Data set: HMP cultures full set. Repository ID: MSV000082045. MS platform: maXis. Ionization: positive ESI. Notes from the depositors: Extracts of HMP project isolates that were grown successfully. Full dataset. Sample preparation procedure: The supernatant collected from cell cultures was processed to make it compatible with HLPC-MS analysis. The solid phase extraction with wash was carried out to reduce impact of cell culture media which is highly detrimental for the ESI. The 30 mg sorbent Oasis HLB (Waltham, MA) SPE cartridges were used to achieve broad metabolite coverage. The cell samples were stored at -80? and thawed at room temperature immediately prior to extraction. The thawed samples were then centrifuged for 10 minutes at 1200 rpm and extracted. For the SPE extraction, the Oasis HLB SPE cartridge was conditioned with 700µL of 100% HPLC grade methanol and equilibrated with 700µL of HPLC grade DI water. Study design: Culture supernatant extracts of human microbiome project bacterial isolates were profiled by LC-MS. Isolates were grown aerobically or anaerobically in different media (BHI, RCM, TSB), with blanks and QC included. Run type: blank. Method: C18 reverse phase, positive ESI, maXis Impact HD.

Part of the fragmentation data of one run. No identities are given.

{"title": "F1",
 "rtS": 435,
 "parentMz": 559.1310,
 "mass": [82.946,147.118,149.047,215.071,226.045,227.036,326.278,342.009,389.082,395.005,412.967,419.012,493.187,537.487,556.193,557.174,557.365,559.132],
 "intensity": [3,3,3,3,3,4,3,3,3,3,3,3,3,3,3,7,4,100]}

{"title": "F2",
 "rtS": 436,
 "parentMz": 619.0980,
 "mass": [97.033,101.072,184.880,295.114,299.078,329.962,413.980,426.806,449.231,477.998,486.686,558.027,561.125,580.980,582.126,598.486,617.171,619.098],
 "intensity": [3,3,3,2,3,2,2,3,2,3,2,3,3,3,2,3,5,100]}

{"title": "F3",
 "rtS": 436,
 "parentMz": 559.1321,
 "mass": [147.068,197.083,201.015,227.029,273.960,288.244,314.824,326.971,357.377,358.063,373.105,415.032,417.456,451.026,557.134,557.178,557.395,559.133],
 "intensity": [5,6,4,5,4,5,6,5,4,4,5,4,4,4,5,6,8,100]}

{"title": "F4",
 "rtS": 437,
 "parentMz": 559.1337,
 "mass": [91.048,193.097,223.022,225.064,273.918,295.120,300.058,386.749,402.948,431.089,474.462,475.030,498.464,511.700,555.193,556.156,557.181,559.131],
 "intensity": [3,2,2,3,3,3,3,2,3,3,2,3,2,3,2,4,4,100]}

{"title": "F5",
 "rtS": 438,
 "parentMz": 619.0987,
 "mass": [87.045,115.041,137.105,227.927,245.936,247.919,299.065,307.059,311.948,312.937,357.058,360.040,413.962,505.077,558.010,582.103,617.130,619.098],
 "intensity": [4,2,3,3,3,2,3,2,3,2,3,3,3,3,3,2,4,100]}

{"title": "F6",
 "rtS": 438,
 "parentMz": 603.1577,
 "mass": [194.991,204.010,210.992,224.061,229.010,250.062,285.010,293.177,299.090,361.021,382.783,471.132,506.683,510.086,600.222,600.801,601.179,603.160],
 "intensity": [4,5,7,6,6,5,8,5,7,6,6,5,5,8,6,5,17,100]}

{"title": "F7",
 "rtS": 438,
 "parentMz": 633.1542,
 "mass": [211.096,223.063,224.071,225.043,226.052,283.032,283.049,299.063,301.062,355.072,371.108,373.088,375.115,527.396,631.188,631.226,631.441,633.153],
 "intensity": [2,6,2,3,5,2,3,3,3,3,3,3,3,3,3,2,3,100]}

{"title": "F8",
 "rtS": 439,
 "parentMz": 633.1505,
 "mass": [223.062,225.054,287.008,297.088,299.057,300.069,355.067,356.074,357.067,371.103,372.104,373.100,374.100,375.099,431.086,447.117,630.162,633.151],
 "intensity": [2,1,1,1,2,1,2,1,2,2,1,3,1,1,1,1,1,100]}

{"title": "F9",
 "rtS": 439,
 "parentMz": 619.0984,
 "mass": [149.046,194.997,223.066,225.059,227.928,245.921,247.932,267.999,270.926,289.953,393.981,421.001,433.067,477.985,558.027,582.101,617.175,619.100],
 "intensity": [2,2,2,2,2,2,1,2,2,3,2,2,2,3,2,2,2,100]}

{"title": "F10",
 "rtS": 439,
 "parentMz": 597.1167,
 "mass": [91.057,149.043,167.058,225.045,285.001,299.063,300.061,344.973,345.981,355.071,356.072,357.067,359.029,415.037,418.993,475.002,563.071,564.077],
 "intensity": [39,70,40,71,29,59,29,44,30,35,54,40,60,100,66,50,51,31]}

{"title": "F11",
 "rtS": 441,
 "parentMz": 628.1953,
 "mass": [207.033,223.064,224.065,225.044,226.044,267.000,283.033,285.010,297.083,299.063,300.064,355.071,356.072,371.102,372.103,373.099,429.089,445.121],
 "intensity": [15,63,14,86,17,23,17,43,24,61,16,71,23,100,33,18,19,16]}

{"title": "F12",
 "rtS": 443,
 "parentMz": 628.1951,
 "mass": [207.032,223.064,225.044,226.045,267.000,281.051,283.032,285.010,297.084,299.062,300.063,355.070,356.072,371.101,372.102,373.100,429.089,445.122],
 "intensity": [15,64,90,17,24,16,16,51,27,63,22,76,27,100,35,26,19,16]}

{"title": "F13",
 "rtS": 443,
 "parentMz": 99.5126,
 "mass": [74.934,78.998,88.004,89.002,89.021,97.009,98.008],
 "intensity": [12,9,79,7,13,100,32]}

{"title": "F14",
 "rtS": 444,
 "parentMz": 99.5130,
 "mass": [88.005,89.005,97.010],
 "intensity": [39,7,100]}

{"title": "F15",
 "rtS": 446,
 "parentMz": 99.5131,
 "mass": [88.007,89.003,97.010,97.030,98.006],
 "intensity": [50,11,100,19,27]}

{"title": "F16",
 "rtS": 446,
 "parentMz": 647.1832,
 "mass": [151.045,177.104,180.984,205.049,215.095,225.047,266.995,274.916,325.166,347.980,429.074,457.052,591.354,644.184,644.254,645.191,645.448,647.180],
 "intensity": [8,8,6,7,7,11,7,8,6,8,7,7,7,9,10,11,6,100]}

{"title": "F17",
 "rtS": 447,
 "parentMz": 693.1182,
 "mass": [80.947,87.970,173.993,190.907,233.902,267.997,298.981,317.007,319.960,348.783,509.703,536.976,559.344,633.152,635.152,638.853,691.161,693.120],
 "intensity": [12,12,10,10,8,8,9,8,8,10,9,9,12,23,9,8,10,100]}

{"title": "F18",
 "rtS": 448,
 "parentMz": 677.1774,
 "mass": [87.977,191.066,225.041,226.042,228.028,248.050,277.118,298.080,301.056,329.074,337.110,340.812,355.056,383.029,419.006,509.091,612.747,677.176],
 "intensity": [5,7,13,7,5,5,6,5,10,8,6,5,9,7,9,5,5,100]}

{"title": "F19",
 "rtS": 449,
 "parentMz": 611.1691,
 "mass": [149.044,167.055,223.064,224.060,225.045,268.977,285.010,297.082,299.061,355.071,356.068,357.065,359.029,371.102,372.098,373.098,429.091,445.120],
 "intensity": [15,12,56,16,65,19,44,13,46,100,43,19,12,69,16,22,13,16]}

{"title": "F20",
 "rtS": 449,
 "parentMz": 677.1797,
 "mass": [82.945,226.043,239.024,257.963,265.013,289.022,299.073,356.071,357.064,370.197,371.833,377.923,458.702,528.032,591.065,605.160,675.210,677.177],
 "intensity": [16,16,16,15,18,15,24,14,33,14,18,14,14,22,15,15,18,100]}

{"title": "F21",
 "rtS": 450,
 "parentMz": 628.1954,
 "mass": [167.054,223.064,225.044,226.043,285.010,286.014,287.001,297.083,299.059,300.064,355.075,356.077,357.071,371.105,372.099,373.097,429.085,445.121],
 "intensity": [21,80,55,21,27,13,17,30,49,28,100,43,19,91,36,15,27,38]}

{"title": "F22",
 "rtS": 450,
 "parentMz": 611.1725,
 "mass": [149.049,223.068,224.062,225.042,227.033,268.981,281.055,285.011,286.013,299.063,355.072,356.068,357.064,371.102,372.100,373.080,429.089,430.098],
 "intensity": [20,39,19,75,26,35,22,69,22,100,87,32,24,45,31,22,25,20]}

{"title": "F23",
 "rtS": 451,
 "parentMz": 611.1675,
 "mass": [80.945,223.066,225.045,227.025,267.005,281.049,285.012,299.064,300.062,301.063,355.069,356.076,357.089,371.101,372.102,373.095,429.085,430.096],
 "intensity": [20,54,46,15,26,18,58,51,26,24,100,35,20,61,29,28,20,17]}

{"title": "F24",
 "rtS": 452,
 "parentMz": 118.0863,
 "mass": [76.937,112.929,118.088],
 "intensity": [16,12,100]}

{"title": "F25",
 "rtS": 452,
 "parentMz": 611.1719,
 "mass": [91.057,223.061,225.041,226.044,267.001,269.974,285.013,299.064,300.056,355.071,356.067,357.071,359.035,371.100,373.086,373.106,374.083,489.061],
 "intensity": [25,20,39,22,34,26,58,83,20,100,54,27,27,82,19,18,22,28]}

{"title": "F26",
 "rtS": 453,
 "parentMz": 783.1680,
 "mass": [223.065,224.066,225.042,227.039,282.055,299.064,300.064,301.058,355.068,356.074,357.072,371.100,372.100,373.095,429.088,430.091,431.084,783.168],
 "intensity": [5,3,3,1,1,2,1,1,2,2,2,3,2,2,2,1,2,100]}

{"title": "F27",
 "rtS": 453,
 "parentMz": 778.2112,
 "mass": [207.032,223.064,224.064,225.044,226.046,281.055,285.011,297.085,299.062,355.070,356.072,357.073,359.029,371.101,372.102,429.090,430.087,445.120],
 "intensity": [22,100,24,81,16,21,24,19,95,83,21,16,32,67,39,48,16,22]}

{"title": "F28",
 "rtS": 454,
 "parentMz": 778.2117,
 "mass": [223.065,224.063,225.044,226.046,266.997,281.052,285.010,297.080,299.062,300.061,355.072,356.072,359.030,371.102,372.102,373.101,429.088,430.089],
 "intensity": [80,17,91,23,20,21,41,31,100,35,68,23,36,95,23,21,52,20]}

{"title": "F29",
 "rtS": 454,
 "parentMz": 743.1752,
 "mass": [91.059,223.062,225.041,267.000,281.052,283.031,285.011,287.012,299.062,303.023,355.070,356.070,357.069,371.101,372.101,373.098,374.095,429.089],
 "intensity": [9,17,42,12,10,10,44,12,38,9,100,26,17,74,31,15,8,13]}

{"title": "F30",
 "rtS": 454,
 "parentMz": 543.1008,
 "mass": [99.084,147.070,207.036,211.005,223.061,224.061,225.043,225.075,226.037,227.040,228.042,269.017,282.286,299.071,300.071,301.058,393.254,543.101],
 "intensity": [1,1,1,1,4,1,4,2,2,3,2,1,1,2,1,2,1,100]}
